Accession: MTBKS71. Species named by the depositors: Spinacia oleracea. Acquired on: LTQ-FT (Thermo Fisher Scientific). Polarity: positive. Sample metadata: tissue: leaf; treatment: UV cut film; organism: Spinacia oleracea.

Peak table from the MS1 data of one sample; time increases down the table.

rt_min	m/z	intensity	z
48.99	551.353	8.3e3	-
49.02	691.064	1.1e4	-
49.02	691.072	1.0e4	-
49.02	552.858	8.3e3	-
49.05	811.921	1.6e4	-
49.12	350.117	1.6e4	-
49.15	394.880	8.2e3	-
49.18	236.184	1.8e4	-
49.21	614.264	1.2e4	-
49.21	552.833	1.1e4	-
49.21	394.887	8.2e3	-
49.28	308.001	2.2e4	-
49.31	691.022	1.3e4	-
49.31	552.824	1.1e4	-
49.31	394.874	8.4e3	-
49.31	425.250	8.4e3	-
49.37	324.290	1.3e4	-
49.44	425.257	9.4e3	-
49.50	691.050	1.4e4	-
49.50	425.269	8.1e3	-
49.56	460.416	2.6e4	-
49.56	880.751	9.6e3	-
49.63	350.117	1.4e4	-
49.63	1066.240	1.0e4	3
49.66	691.011	1.0e4	-
49.66	461.419	8.2e3	-
49.66	552.815	8.0e3	-
49.69	614.254	1.2e4	-
49.69	617.421	1.1e4	1
49.73	599.411	1.7e4	1
49.76	236.184	2.0e4	1
49.76	614.267	1.5e4	-
49.76	463.132	1.3e4	-
49.76	789.768	1.2e4	-
49.76	633.417	8.7e3	1
49.76	394.889	8.4e3	-
49.76	425.264	8.3e3	-
49.79	350.117	1.5e4	-
49.82	614.248	8.1e3	-
49.86	921.390	8.6e3	-
49.92	552.848	1.1e4	-
49.92	614.274	1.1e4	-
50.02	309.998	2.3e4	-
50.08	614.245	9.9e3	-
50.11	1218.781	8.8e3	-
50.18	309.998	2.3e4	-
50.21	614.278	1.6e4	-
50.21	691.062	1.5e4	-
50.21	552.854	1.3e4	-
50.21	789.780	1.3e4	-
50.25	1142.660	9.5e3	-
50.25	583.416	8.2e3	-
50.28	311.995	7.9e3	-
50.31	425.273	9.2e3	-
50.38	552.867	8.7e3	-
50.41	394.897	1.0e4	-
50.41	541.282	1.0e4	-
50.44	381.036	9.5e3	-
50.44	311.995	9.2e3	-
50.47	540.948	2.7e4	-
50.47	614.285	1.4e4	-
50.47	1489.029	1.2e4	1
50.47	469.355	1.1e4	-
50.47	1465.028	1.1e4	-
50.47	425.278	8.3e3	-
50.50	872.773	2.1e4	1
50.50	855.746	1.6e4	1
50.50	1105.672	1.6e4	-
50.50	881.764	1.6e4	1
50.50	921.403	9.0e3	-
50.50	1250.791	8.1e3	-
50.53	880.750	1.4e4	-
50.53	1121.646	1.0e4	1
50.53	917.702	8.8e3	-
50.56	236.184	2.7e4	-
50.56	619.438	2.0e4	1
50.56	691.050	1.5e4	-
50.56	740.525	1.1e4	-
50.56	394.891	1.0e4	-
50.56	460.704	8.8e3	-
50.59	691.038	1.7e4	-
50.59	614.258	1.6e4	-
50.59	552.836	1.4e4	-
50.59	1464.025	1.1e4	-
50.59	502.578	8.9e3	-
50.59	921.369	8.9e3	-
50.59	460.698	8.4e3	-
50.62	789.755	1.2e4	-
50.66	350.117	1.3e4	-
50.66	394.883	1.0e4	-
50.66	425.257	1.0e4	-
50.69	716.524	1.1e4	1
50.69	1142.662	9.5e3	-
50.72	702.215	2.1e4	1
50.72	1084.693	1.6e4	-
50.82	1105.653	1.6e4	-
50.82	614.268	1.4e4	-
50.82	552.843	1.2e4	-
50.82	502.585	8.8e3	-
50.85	308.001	2.6e4	1
50.85	879.747	2.2e4	-
50.85	1488.025	1.1e4	-
50.85	789.766	1.1e4	-
50.94	394.891	9.0e3	-
50.94	1382.066	8.2e3	-
50.97	425.265	8.7e3	-
51.00	1083.690	2.2e4	-
51.00	886.559	8.3e3	-
51.06	308.001	2.5e4	1
51.06	303.646	2.0e4	-
51.06	236.184	1.9e4	-
51.06	202.435	1.7e4	-
51.06	552.862	1.3e4	-
51.06	394.902	9.5e3	-
51.06	460.719	9.3e3	-
51.09	789.792	1.3e4	-
51.09	601.427	1.2e4	1
51.09	617.422	1.1e4	-
51.09	691.086	1.1e4	-
51.09	618.431	8.1e3	-
51.11	425.278	1.1e4	-
51.11	921.417	1.1e4	-
51.11	394.909	9.9e3	-
51.11	502.610	8.9e3	-
51.14	691.067	1.8e4	-
51.14	502.598	1.0e4	-
51.14	1100.715	9.3e3	-
51.14	541.282	9.2e3	-
51.20	1105.653	1.6e4	-
51.20	394.886	1.4e4	-
51.20	502.581	1.2e4	-
51.20	425.262	1.2e4	-
51.20	368.561	8.5e3	-
51.23	1216.571	1.3e4	-
51.23	304.152	1.3e4	-
51.23	608.313	9.0e3	-
51.28	655.278	2.7e4	1
51.28	614.279	2.7e4	-
51.28	552.853	2.2e4	-
51.28	502.592	1.7e4	-
51.28	394.896	1.6e4	-
51.28	460.712	1.5e4	-
51.28	425.272	1.3e4	-
51.28	1463.040	1.2e4	-
51.28	368.571	1.1e4	-
51.31	607.254	1.8e4	1
51.31	639.283	1.4e4	1
51.31	1486.037	1.3e4	1
51.31	623.288	7.9e3	1
51.34	614.266	2.8e4	-
51.34	691.048	2.7e4	-
51.34	552.841	2.4e4	-
51.34	789.765	2.2e4	-
51.34	394.889	2.0e4	-
51.34	502.584	1.9e4	-
51.34	425.264	1.9e4	-
51.34	460.696	1.7e4	-
51.34	921.390	1.6e4	-
51.34	202.433	1.4e4	3
51.34	368.564	1.2e4	-
51.34	607.262	1.1e4	1
51.34	202.430	1.1e4	3
51.34	1200.769	1.0e4	-
51.34	345.528	9.2e3	-
51.34	1462.037	8.3e3	-
51.37	460.705	1.6e4	-
51.37	1105.649	1.6e4	-
51.37	1216.600	1.2e4	-
51.37	541.283	8.3e3	-
51.40	308.001	2.6e4	-
51.40	691.030	2.3e4	-
51.40	614.252	2.1e4	-
51.40	552.829	1.8e4	-
51.40	789.746	1.8e4	-
51.40	425.253	1.3e4	-
51.40	502.573	1.3e4	-
51.40	394.874	1.0e4	-
51.40	394.878	9.6e3	-
51.40	502.563	9.2e3	-
51.40	552.817	9.0e3	-
51.40	425.247	8.9e3	-
51.40	368.551	8.5e3	-
51.43	691.013	1.6e4	-
51.43	552.810	1.5e4	-
51.43	789.724	1.2e4	-
51.46	460.701	1.0e4	-
51.49	898.777	8.4e3	-
51.51	614.253	1.9e4	-
51.51	394.881	1.3e4	-
51.51	311.995	1.0e4	-
51.51	541.282	8.8e3	-
51.54	614.268	1.9e4	-
51.57	619.438	1.1e4	1
51.60	617.422	1.2e4	1
51.60	611.289	9.8e3	-
51.62	691.072	1.5e4	-
51.62	789.787	1.3e4	-
51.62	601.427	1.1e4	1
51.62	921.410	9.2e3	-
51.62	502.603	9.0e3	-
51.62	425.280	8.9e3	-
51.62	460.715	8.2e3	-
51.65	236.184	2.1e4	-
51.68	381.036	8.9e3	-
51.73	1123.623	2.4e4	1
51.73	1105.673	1.7e4	-
51.73	691.061	1.5e4	-
51.73	614.282	1.4e4	-
51.73	552.853	1.3e4	-
51.73	789.784	1.2e4	-
51.73	1251.295	9.5e3	-
51.73	1465.029	9.2e3	-
51.73	394.897	9.1e3	-
51.73	502.596	8.3e3	-
51.76	899.794	1.3e4	-
51.76	311.995	1.2e4	-
51.76	882.766	8.9e3	-
51.81	614.247	1.4e4	-
51.84	691.023	1.5e4	-
51.84	350.118	1.2e4	1
51.84	599.505	1.1e4	-
51.87	1490.037	1.4e4	-
51.90	552.834	1.0e4	-
51.96	1488.024	1.2e4	1
51.96	552.858	9.8e3	-
52.02	309.998	2.9e4	-
52.02	541.282	9.8e3	-
52.05	691.047	1.4e4	-
52.05	1105.670	1.3e4	-
52.05	789.765	1.0e4	-
52.05	963.816	9.3e3	-
52.08	311.995	1.0e4	-
52.08	614.270	9.9e3	-
52.11	614.241	1.0e4	-
52.14	552.820	9.7e3	-
52.14	425.250	8.7e3	-
52.14	394.876	8.6e3	-
52.17	1251.798	7.9e3	-
52.21	614.251	1.4e4	-
52.21	552.829	1.2e4	-
52.21	502.574	1.0e4	-
52.21	394.881	9.7e3	-
52.21	460.693	9.2e3	-
52.24	236.184	2.4e4	-
52.24	789.764	1.1e4	-
52.27	308.001	2.9e4	-
52.34	886.559	1.8e4	-
52.34	552.848	9.5e3	-
52.40	236.184	2.4e4	-
52.40	881.764	1.1e4	-
52.40	552.838	1.0e4	-
52.47	469.355	8.1e3	-
52.59	691.064	8.6e3	-
52.59	614.282	8.1e3	-
52.66	554.177	1.6e4	-
52.66	789.768	9.8e3	-
52.72	881.762	1.1e4	-
52.72	691.026	8.5e3	-
52.72	614.250	8.5e3	-
52.76	885.556	2.9e4	-
52.76	308.001	2.8e4	-
52.76	601.427	8.7e3	-
52.79	691.046	1.3e4	-
52.79	614.270	1.2e4	-
52.79	552.845	1.1e4	-
52.79	394.892	9.5e3	-
52.79	921.390	8.3e3	-
52.79	425.267	8.1e3	-
52.82	1038.490	9.8e3	-
52.85	897.631	3.0e4	-
52.89	561.838	1.7e4	2
52.92	614.295	9.8e3	-
52.92	1121.645	8.4e3	-
52.92	552.864	8.1e3	-
52.95	792.565	1.3e4	1
52.98	308.001	2.7e4	-
53.02	898.634	2.3e4	1
53.02	1105.673	1.7e4	-
53.02	691.061	1.5e4	-
53.02	614.279	1.3e4	-
53.02	552.853	1.3e4	-
53.02	1040.486	1.2e4	-
53.02	491.430	1.1e4	-
53.02	789.782	1.1e4	-
53.02	394.898	9.1e3	-
53.11	1269.743	1.1e4	1
53.14	309.998	2.4e4	1
53.16	236.184	2.1e4	-
53.19	308.001	2.5e4	-
53.22	691.032	1.0e4	-
53.22	614.254	1.0e4	-
53.22	552.832	8.7e3	-
53.22	789.746	8.0e3	-
53.31	691.047	1.1e4	-
53.31	299.705	1.1e4	2
53.34	615.406	2.7e4	-
53.34	199.807	1.1e4	3
53.38	599.395	1.8e4	1
53.41	789.768	9.5e3	-
53.44	308.001	2.7e4	1
53.47	766.549	1.9e4	1
53.53	691.049	1.1e4	-
53.56	236.184	2.2e4	-
53.59	614.292	8.4e3	-
53.62	601.427	3.0e4	1
53.75	601.418	1.4e4	1
53.75	565.405	1.3e4	-
53.75	616.409	1.1e4	-
53.78	350.118	8.8e3	1
53.88	691.039	1.1e4	-
53.88	614.260	1.0e4	-
53.88	789.755	8.5e3	-
53.88	552.836	8.3e3	-
53.94	938.288	8.3e3	-
53.98	924.274	9.2e3	1
53.98	350.117	8.1e3	-
54.01	583.416	2.6e4	1
54.08	614.268	1.2e4	-
54.08	552.843	1.0e4	-
54.11	311.995	9.2e3	-
54.11	789.765	8.7e3	-
54.27	691.023	8.8e3	-
54.38	1383.815	2.0e4	1
54.38	776.541	1.9e4	-
54.38	614.248	1.1e4	-
54.38	813.494	1.1e4	-
54.38	552.824	9.3e3	-
54.38	1197.684	9.2e3	2
54.38	876.622	9.0e3	1
54.38	789.748	8.6e3	-
54.38	394.879	7.9e3	-
54.38	502.572	7.9e3	-
54.41	806.580	2.1e4	1
54.44	1133.747	2.4e4	-
54.44	859.607	2.4e4	1
54.44	797.520	1.5e4	1
54.44	845.591	1.3e4	1
54.44	1150.569	1.1e4	1
54.44	1146.758	8.6e3	1
54.48	862.607	1.8e4	1
54.69	308.001	2.3e4	-
54.69	614.242	8.6e3	-
54.72	691.036	1.0e4	-
54.79	585.453	2.7e4	1
54.79	747.506	1.3e4	1
54.79	1106.674	1.0e4	-
54.79	931.543	9.8e3	1
54.79	1134.750	9.0e3	-
54.79	996.629	8.5e3	1
54.86	236.184	2.0e4	-
54.89	872.773	8.6e3	-
54.89	311.995	8.5e3	-
54.96	896.774	2.1e4	1
55.05	545.945	2.8e4	-
55.05	1080.222	2.7e4	3
55.05	826.411	2.6e4	2
55.05	203.098	2.6e4	3
55.05	691.060	2.6e4	-
55.05	614.277	2.3e4	-
55.05	614.267	2.0e4	-
55.05	552.853	2.0e4	-
55.05	552.844	1.9e4	-
55.05	614.259	1.7e4	-
55.05	394.886	1.7e4	-
55.05	789.765	1.6e4	-
55.05	502.588	1.5e4	-
55.05	552.838	1.4e4	-
55.05	460.699	1.3e4	-
55.05	425.261	1.3e4	-
55.05	539.584	1.3e4	-
55.05	921.401	1.3e4	-
55.05	270.138	1.3e4	3
55.05	269.804	1.3e4	-
55.05	425.267	1.2e4	-
55.05	394.891	1.1e4	-
55.05	809.412	1.1e4	-
55.05	553.263	1.1e4	3
55.05	179.867	1.1e4	-
55.05	378.030	1.0e4	1
55.05	460.706	1.0e4	-
55.05	843.459	1.0e4	-
55.05	215.843	1.0e4	-
55.05	502.582	9.2e3	-
55.05	368.563	8.9e3	-
55.05	359.744	8.6e3	-
55.05	345.531	8.1e3	-
55.05	215.840	7.9e3	-
55.08	625.278	3.0e4	1
55.08	552.824	2.8e4	-
55.08	789.739	2.7e4	-
55.08	540.601	2.4e4	3
55.08	1105.622	2.4e4	-
55.08	921.356	2.3e4	-
55.08	394.877	2.1e4	-
55.08	502.569	2.0e4	-
55.08	405.708	1.9e4	-
55.08	460.689	1.8e4	-
55.08	425.255	1.8e4	-
55.08	304.645	1.8e4	2
55.08	359.734	1.6e4	-
